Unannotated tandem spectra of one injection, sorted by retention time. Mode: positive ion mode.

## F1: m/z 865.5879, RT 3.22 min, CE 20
87.045 (363), 89.060 (999), 101.096 (420), 103.076 (805), 115.112 (381), 117.092 (583), 133.087 (696), 147.103 (346), 603.530 (476)

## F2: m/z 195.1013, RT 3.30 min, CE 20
89.060 (999)

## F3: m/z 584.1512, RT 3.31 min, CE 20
286.132 (117), 299.138 (999), 300.143 (199), 408.120 (285), 409.127 (61), 410.121 (102), 582.247 (76), 584.156 (334)

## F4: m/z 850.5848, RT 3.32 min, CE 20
89.060 (557), 103.075 (402), 129.094 (200), 133.087 (478), 147.102 (290), 177.114 (231), 191.128 (235), 575.503 (999), 576.512 (433), 577.520 (535)

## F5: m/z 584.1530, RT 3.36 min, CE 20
286.130 (123), 299.139 (999), 300.143 (218), 408.122 (259), 409.124 (81), 410.118 (133), 582.253 (80), 584.155 (362)

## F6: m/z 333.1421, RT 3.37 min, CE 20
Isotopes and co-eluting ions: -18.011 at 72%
315.135 (396), 333.145 (999)

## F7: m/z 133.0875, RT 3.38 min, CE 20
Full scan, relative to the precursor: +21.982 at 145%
86.097 (999)

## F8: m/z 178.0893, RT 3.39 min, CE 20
114.092 (999), 118.067 (403), 146.062 (277)

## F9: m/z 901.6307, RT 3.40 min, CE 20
89.060 (110), 147.102 (63), 341.304 (62), 623.507 (63), 625.520 (71), 627.534 (999), 628.538 (412), 629.545 (143), 887.561 (137), 888.567 (97)

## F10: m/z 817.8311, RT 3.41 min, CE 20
87.081 (218), 89.060 (999), 101.060 (376), 101.096 (224), 103.076 (475), 133.087 (719), 147.103 (445), 159.139 (231), 177.113 (212), 191.129 (231)

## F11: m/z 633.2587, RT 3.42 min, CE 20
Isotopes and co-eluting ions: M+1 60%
89.060 (341), 103.076 (193), 133.089 (281), 223.096 (639), 241.108 (242), 631.245 (274), 633.257 (999)

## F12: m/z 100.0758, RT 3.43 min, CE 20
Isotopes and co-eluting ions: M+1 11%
100.076 (999)

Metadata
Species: Homo sapiens
Mass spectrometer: Bruker Impact II QqTOF
Clinical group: compensated NAFLD-related cirrhosis
Material: serum
Method: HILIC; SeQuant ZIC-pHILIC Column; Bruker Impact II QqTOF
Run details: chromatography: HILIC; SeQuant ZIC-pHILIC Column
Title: Cirrhosis-related metabolomics study
